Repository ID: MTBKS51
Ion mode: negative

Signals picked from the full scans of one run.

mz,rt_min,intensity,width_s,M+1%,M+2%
901.252,3.48,1.5e2,2,46,-
267.086,3.50,9.9e1,2,-,-
160.040,3.50,5.1e1,4,-,-
388.069,3.53,4.0e2,3,-,-
446.110,3.55,1.0e2,3,-,-
755.194,3.56,1.6e2,3,-,-
277.118,3.56,6.4e1,3,-,-
455.091,3.58,3.9e1,5,-,-
549.252,3.60,4.8e1,3,-,-
508.096,3.70,1.6e2,4,17,-
455.098,3.70,5.9e1,4,-,-
739.196,3.75,2.7e3,3,34,11
771.189,3.75,3.2e2,3,33,-
838.128,3.75,1.4e2,3,-,-
839.132,3.75,1.2e2,3,-,-
1133.303,3.75,9.5e1,3,-,-
837.168,3.75,7.0e1,3,-,-
857.139,3.75,4.3e1,4,-,-
1133.288,3.75,8.7e1,4,-,-
1085.286,3.76,9.3e1,3,-,-
450.049,3.81,9.1e1,3,26,-
434.056,3.81,8.2e1,3,-,-
811.293,3.82,6.4e1,3,-,-
526.035,3.83,5.8e1,3,-,-
396.163,3.83,4.9e1,3,-,-
385.085,3.84,4.4e3,2,-,-
164.046,3.84,2.1e2,4,14,-
1157.341,3.84,1.2e2,2,-,-
248.065,3.84,1.2e2,4,-,-
822.141,3.84,6.0e1,4,-,-
447.053,3.84,5.9e1,12,-,-
860.120,3.84,5.8e1,4,-,-
116.927,3.84,5.7e1,5,-,-
869.172,3.84,5.7e1,4,-,-
528.029,3.84,5.4e1,3,-,-
237.075,3.84,4.2e1,2,-,-
807.195,3.84,4.0e1,3,-,-
386.107,3.85,1.8e3,3,-,-
205.041,3.85,1.5e3,3,-,-
223.054,3.85,1.4e3,3,-,-
824.138,3.85,7.8e2,3,48,16
247.056,3.85,7.0e2,3,-,-
771.224,3.85,5.5e2,2,32,-
1210.258,3.85,5.5e2,3,92,41
871.153,3.85,3.9e2,3,40,43
190.022,3.85,3.8e2,3,-,-
387.118,3.85,3.7e2,4,19,-
206.053,3.85,2.9e2,4,-,-
265.070,3.85,2.5e2,2,-,-
325.091,3.85,2.1e2,4,-,-
224.063,3.85,1.9e2,4,-,-
1596.374,3.85,1.6e2,2,-,-
295.082,3.85,1.2e2,3,-,-
795.186,3.85,1.2e2,3,41,-
770.213,3.85,9.7e1,3,-,-
473.087,3.85,9.1e1,4,-,-
427.098,3.85,9.0e1,4,30,-
453.098,3.85,6.5e1,3,-,-
870.146,3.85,6.4e1,4,-,-
367.103,3.85,6.1e1,3,-,-
841.181,3.85,5.7e1,3,59,-
400.099,3.85,5.6e1,3,-,-
813.203,3.85,5.4e1,2,-,-
533.039,3.85,5.3e1,5,-,-
1208.270,3.85,5.1e1,3,-,-
608.158,3.85,3.9e1,3,-,-
551.169,3.86,2.9e2,4,32,-
531.035,3.86,2.4e2,4,-,-
530.031,3.86,3.8e2,5,-,-
581.184,3.87,5.5e1,2,-,-
431.189,3.88,1.3e2,3,-,-
477.179,3.88,6.4e1,3,-,-
232.073,3.89,2.0e2,4,-,-
468.146,3.89,1.7e2,3,-,-
593.150,3.89,1.2e2,3,-,-
231.058,3.90,1.1e3,3,-,-
232.069,3.90,2.0e2,3,-,-
233.069,3.90,1.2e2,4,-,-
755.192,3.91,1.9e2,3,-,-
711.102,3.92,7.6e1,3,-,-
977.090,3.92,5.9e1,3,-,-
478.050,3.93,1.8e3,2,-,-
479.055,3.93,1.3e3,3,17,31
873.154,3.93,3.3e2,3,-,-
575.971,3.93,1.8e2,3,-,-
875.161,3.93,1.7e2,3,-,-
955.128,3.93,1.6e2,2,-,-
525.045,3.93,9.7e1,4,-,-
576.982,3.93,6.7e1,3,-,-
476.048,3.93,5.0e1,3,-,-
557.013,3.93,4.4e1,3,-,-
509.048,3.94,3.4e2,4,22,24
493.055,3.94,2.7e2,4,21,-
482.064,3.94,8.6e1,3,-,-
475.045,3.94,6.4e1,2,-,-
483.051,3.94,6.3e1,5,-,-
506.115,3.95,3.0e2,3,32,-
390.123,3.96,4.1e1,3,-,-
551.170,3.97,1.0e2,3,33,-
577.155,3.97,5.9e1,3,-,-
385.096,3.98,2.3e3,2,-,-
386.112,3.98,7.1e2,3,24,-
205.045,3.98,6.8e2,2,-,-
223.058,3.98,5.7e2,3,14,-
247.060,3.98,2.8e2,3,-,-
825.148,3.98,2.5e2,3,38,18
1233.259,3.98,7.6e1,2,60,-
455.074,3.98,6.3e1,3,-,-
221.082,3.98,3.9e1,3,-,-
755.187,3.99,6.6e3,3,33,9
609.139,3.99,2.2e2,3,28,-
190.025,3.99,1.3e2,3,-,-
1194.226,3.99,1.2e2,3,-,-
808.099,3.99,1.0e2,3,-,-
809.115,3.99,8.8e1,2,-,-
265.070,3.99,8.6e1,3,-,-
325.091,3.99,8.2e1,3,-,-
164.045,3.99,8.1e1,3,-,-
530.034,3.99,5.4e1,4,-,-
759.198,3.99,4.2e1,3,-,-
681.232,4.00,1.9e2,3,-,-
519.177,4.00,1.9e2,3,-,-
855.127,4.00,1.1e2,3,39,26
209.039,4.01,4.6e1,4,-,-
667.164,4.01,4.3e1,6,-,-
667.183,4.02,4.7e1,6,-,-
431.187,4.03,5.2e2,3,23,-
421.157,4.03,6.8e1,3,-,-
153.089,4.03,5.2e1,3,-,-
352.104,4.03,4.9e1,4,-,-
433.199,4.03,5.6e1,4,-,-
161.042,4.03,4.8e1,3,-,-
975.365,4.04,4.4e1,4,-,-
369.076,4.05,8.3e2,3,21,-
193.048,4.05,6.3e1,4,-,-
370.080,4.06,1.1e2,4,-,-
474.106,4.10,8.1e1,3,-,-
756.198,4.11,5.6e1,4,43,-
533.161,4.13,1.2e2,3,-,-
593.147,4.14,7.4e1,3,-,-
551.174,4.14,5.6e1,3,-,-
267.081,4.15,5.8e1,4,-,-
1341.324,4.16,2.1e2,4,57,30
648.652,4.16,1.6e2,5,45,-
825.238,4.16,1.0e2,4,-,-
137.008,4.16,5.2e1,82,-,-
567.126,4.16,4.3e1,4,50,-
648.153,4.17,1.9e2,4,65,-
460.126,4.17,1.9e2,3,-,-
369.078,4.18,4.0e2,3,-,-
352.100,4.18,1.0e2,3,-,-
370.086,4.19,7.8e1,4,-,-
513.203,4.20,1.6e2,3,-,-
659.115,4.20,1.2e2,5,30,-
551.165,4.20,5.2e1,6,-,-
533.160,4.21,1.1e2,5,-,-
769.199,4.21,5.3e1,3,-,-
591.259,4.25,7.2e1,3,-,-
662.203,4.25,6.5e1,3,-,-
389.120,4.25,6.0e1,4,24,-
593.140,4.27,1.8e3,4,27,8
160.040,4.27,7.6e1,3,-,-
692.058,4.27,7.1e1,4,-,-
322.088,4.28,5.4e2,3,21,-
402.087,4.28,8.1e1,4,-,-
692.070,4.28,5.3e1,5,-,-
915.277,4.28,4.6e1,3,-,-
235.117,4.29,9.6e1,4,-,-
101.023,4.29,4.7e1,3,-,-
335.039,4.29,4.1e1,4,-,-
420.035,4.30,8.7e1,4,-,-
581.174,4.32,8.7e1,3,40,-
943.339,4.36,4.7e1,5,-,-
739.204,4.37,8.1e1,3,-,-
753.224,4.38,8.0e1,3,-,-
385.184,4.39,6.0e1,3,-,-
475.167,4.40,1.0e2,3,-,-
523.216,4.40,5.2e1,4,-,-
480.095,4.41,5.8e1,4,-,-
402.083,4.41,4.3e1,3,-,-
521.198,4.44,8.9e1,5,-,-
329.134,4.45,7.3e1,3,-,-
419.128,4.45,5.7e1,2,-,-
581.177,4.45,4.1e1,3,-,-
797.316,4.47,1.1e2,3,34,-
813.313,4.48,1.0e2,4,50,-
480.054,4.52,1.9e3,4,26,15
477.040,4.52,4.1e3,3,-,-
446.037,4.52,1.3e3,4,-,-
478.055,4.52,1.2e3,3,-,-
479.055,4.52,9.5e2,3,-,-
447.045,4.52,9.5e2,4,-,-
575.975,4.52,1.6e2,4,33,23
1025.265,4.52,6.7e1,3,-,-
557.016,4.52,5.4e1,3,-,-
956.131,4.52,5.0e1,3,-,-
977.108,4.52,4.6e1,3,-,-
448.054,4.53,5.7e2,3,-,-
464.066,4.53,1.1e2,3,-,-
543.055,4.53,9.0e1,4,-,-
431.186,4.57,6.2e2,4,24,6
530.103,4.57,2.1e2,3,30,-
485.107,4.57,8.7e1,3,33,-
510.045,4.57,8.0e1,5,-,-
512.042,4.57,5.6e1,3,-,-
645.133,4.61,5.1e1,3,-,-
640.142,4.61,5.0e1,4,-,-
577.138,4.62,4.6e3,4,-,-
578.152,4.62,1.6e3,4,24,-
676.068,4.62,2.4e2,3,-,-
677.073,4.62,1.9e2,4,-,-
385.113,4.66,1.1e2,3,-,-
633.263,4.66,5.1e1,6,-,-
975.364,4.66,4.4e1,5,-,-
521.193,4.70,2.2e2,4,-,-
329.136,4.70,1.7e2,3,-,-
620.116,4.70,5.0e1,4,-,-
717.272,4.72,6.5e1,4,-,-
533.159,4.79,1.4e2,2,32,-
717.269,4.79,1.0e2,8,-,-
353.100,4.79,7.0e1,4,-,-
463.146,4.79,5.1e1,4,-,-
718.262,4.79,4.7e1,6,-,-
562.058,4.80,7.3e1,4,-,-
474.145,4.88,5.7e1,6,-,-
455.999,4.89,1.3e2,5,-,-
510.192,4.89,8.5e1,3,-,-
483.989,4.90,2.4e2,6,22,-
395.002,4.90,5.8e1,6,-,-
223.040,4.90,2.1e3,2,-,-
732.051,4.90,1.6e3,4,60,21
339.068,4.90,7.2e2,3,-,-
224.061,4.90,6.6e2,4,-,-
703.101,4.90,4.7e2,5,30,11
735.064,4.90,2.7e2,4,33,23
731.047,4.90,2.5e2,8,-,-
701.120,4.90,2.2e2,3,48,-
149.022,4.90,1.4e2,4,-,-
165.050,4.90,1.1e2,4,-,-
223.415,4.90,1.1e2,2,-,-
728.060,4.90,8.2e1,3,-,-
1070.119,4.90,6.7e1,4,-,-
463.936,4.90,6.6e1,10,-,-
748.056,4.90,5.5e1,5,72,44
677.124,4.91,1.7e3,4,34,20
438.990,4.91,3.4e2,5,27,-
208.034,4.91,3.4e2,3,18,-
179.067,4.91,3.3e2,4,14,-
730.043,4.91,2.9e2,9,-,-
222.052,4.91,1.4e2,5,-,-
225.060,4.91,1.3e2,6,-,-
649.173,4.91,9.7e1,8,31,-
1073.133,4.91,8.8e1,5,44,62
163.037,4.91,7.9e1,4,-,-
239.055,4.91,7.1e1,4,-,-
147.043,4.91,5.6e1,4,-,-
665.136,4.91,5.4e1,3,34,-
178.060,4.91,5.1e1,4,-,-
695.125,4.91,4.8e1,3,-,-
748.043,4.91,4.7e1,3,-,-
807.291,4.91,4.4e1,3,-,-
207.026,4.91,4.2e1,3,-,-
427.095,4.92,3.3e2,8,26,-
517.128,4.92,1.2e2,9,-,-
401.118,4.92,1.0e2,9,39,-
561.115,4.92,8.4e1,3,-,-
445.106,4.92,7.4e1,4,-,-
711.129,4.92,6.7e1,8,-,-
465.925,4.92,4.9e1,9,-,-
455.031,4.93,6.5e1,9,-,-
436.975,4.94,4.7e1,3,-,-
533.159,4.98,9.7e1,4,-,-
525.995,4.98,4.9e1,4,-,-
223.050,4.99,1.2e3,4,-,-
133.011,4.99,6.3e2,5,8,-
115.000,4.99,2.8e2,4,5,-
421.990,4.99,6.5e1,7,-,-
420.985,4.99,6.0e1,2,-,-
561.115,4.99,5.9e1,5,-,-
392.982,4.99,4.2e1,3,-,-
137.008,5.01,4.9e1,17,-,-
357.129,5.07,1.1e2,5,-,-
519.178,5.07,5.8e1,4,-,-
207.026,5.11,9.7e1,6,-,-
416.103,5.12,8.3e1,5,-,-
119.048,5.12,4.0e1,5,-,-
409.183,5.13,4.9e1,4,-,-
469.200,5.14,1.5e2,4,34,-
427.192,5.14,4.2e1,4,-,-
137.009,5.15,4.4e1,3,-,-
235.096,5.20,4.1e1,4,-,-
500.153,5.28,1.5e2,5,-,-
501.157,5.28,1.1e2,3,23,-
462.082,5.29,1.6e3,4,23,19
478.081,5.29,6.6e2,5,24,20
677.133,5.29,6.1e1,4,-,-
561.006,5.29,4.7e1,4,32,-
419.129,5.32,4.1e1,5,-,-
439.159,5.34,4.4e1,4,-,-
235.095,5.34,4.4e1,5,-,-
837.296,5.35,7.0e1,5,-,-
116.927,5.35,5.3e1,40,-,-
677.123,5.36,5.2e1,3,-,-
500.148,5.41,1.9e2,5,28,-
677.132,5.41,4.4e1,8,-,-
591.163,5.44,1.6e2,5,-,-
225.110,5.67,5.2e1,5,-,-
508.095,5.71,1.2e2,5,-,-
543.163,5.71,5.9e1,6,-,-
492.102,5.71,5.2e1,7,-,-
587.153,5.73,4.0e1,5,-,-
591.164,5.75,5.4e2,6,32,-
807.305,5.78,5.1e1,7,-,-
464.102,5.85,5.4e1,5,-,-
519.315,5.94,5.4e1,3,-,-
478.098,6.00,1.3e3,7,18,9
495.093,6.00,5.2e1,4,-,-
529.021,6.00,4.3e1,6,-,-
476.082,6.00,4.2e3,5,-,-
477.099,6.00,1.4e3,7,-,-
575.018,6.00,2.1e2,8,34,-
953.220,6.00,6.9e1,4,40,50
546.075,6.00,4.5e1,3,-,-
353.099,6.02,6.3e1,6,-,-
492.093,6.04,1.4e3,8,23,19
591.016,6.04,4.8e1,9,-,-
591.165,6.07,1.0e2,9,27,-
137.008,6.12,4.8e1,75,-,-
789.253,6.17,4.9e1,6,47,-
551.173,6.18,5.8e1,9,-,-
591.167,6.21,6.1e1,5,40,-
519.313,6.29,6.8e1,16,36,-
640.100,6.36,6.0e1,5,-,-
137.006,6.54,3.9e1,7,-,-
444.129,6.66,9.8e1,4,-,-
137.005,6.67,4.6e1,4,-,-
137.007,6.77,4.5e1,62,-,-
444.132,6.78,1.4e2,11,-,-
458.152,7.37,4.2e1,4,-,-
458.145,7.48,4.6e1,6,-,-
137.007,7.97,4.3e1,7,-,-
125.875,8.85,4.3e1,8,-,-
530.083,8.96,1.9e2,11,-,-
531.088,8.99,5.3e1,16,-,-
115.920,9.30,4.1e1,14,-,-
530.084,9.37,8.4e1,5,-,-
115.919,9.85,5.3e1,42,-,-
115.917,10.04,4.2e1,4,-,-
125.873,10.04,4.0e1,5,-,-
115.919,10.34,5.0e1,42,-,-
125.874,10.37,4.0e1,16,-,-
137.007,10.38,4.4e1,35,-,-
115.922,10.69,4.7e1,9,-,-
125.874,10.75,4.4e1,30,-,-
197.809,11.24,4.0e1,15,-,-
265.146,11.34,5.4e1,2,-,-
265.147,11.45,6.0e1,15,-,-
197.808,11.59,4.0e1,4,-,-
265.148,11.81,4.8e1,17,-,-
265.144,11.86,4.8e1,5,-,-
170.833,12.43,4.1e1,18,-,-
311.164,12.61,4.3e1,7,-,-
485.279,12.63,4.3e1,7,-,-
485.287,12.65,4.6e1,4,-,-
311.168,12.70,5.5e1,36,-,-
485.284,12.76,5.0e1,6,-,-
485.278,12.91,6.4e1,8,-,-
485.281,13.10,6.6e1,6,-,-
311.167,13.21,3.9e1,10,-,-
172.832,13.38,4.0e1,8,-,-
485.279,13.39,7.3e1,24,-,-
170.832,13.39,4.3e1,10,-,-
100.931,13.50,5.1e1,43,-,-
485.276,13.53,5.9e1,5,-,-
134.892,13.71,4.3e1,10,-,-
405.271,13.80,4.2e1,7,-,-
134.897,13.83,4.5e1,7,-,-
134.894,13.99,4.3e1,11,-,-
100.932,14.10,6.7e1,38,-,-
170.833,14.28,4.3e1,32,-,-
325.181,14.32,5.2e1,8,-,-
405.268,14.33,4.2e1,6,-,-
325.178,14.50,3.9e1,5,-,-
325.184,14.56,5.5e1,7,-,-
134.893,14.57,5.9e1,29,-,-
117.927,14.57,5.1e1,63,-,-
405.265,14.61,4.8e1,16,30,-
325.178,14.64,5.4e1,5,-,-
199.851,14.67,3.9e1,13,-,-
405.261,14.71,5.3e1,11,-,-
325.188,14.74,5.0e1,6,-,-
199.848,14.80,4.2e1,12,-,-
134.893,14.89,8.3e1,26,-,-
136.891,15.07,4.4e1,36,-,-
200.856,15.10,5.8e1,12,-,-
325.185,15.14,5.6e1,15,-,-
293.177,15.19,4.3e1,8,-,-
325.180,15.23,4.8e1,9,-,-
144.923,15.24,4.5e1,7,-,-
395.262,15.24,4.4e1,5,-,-
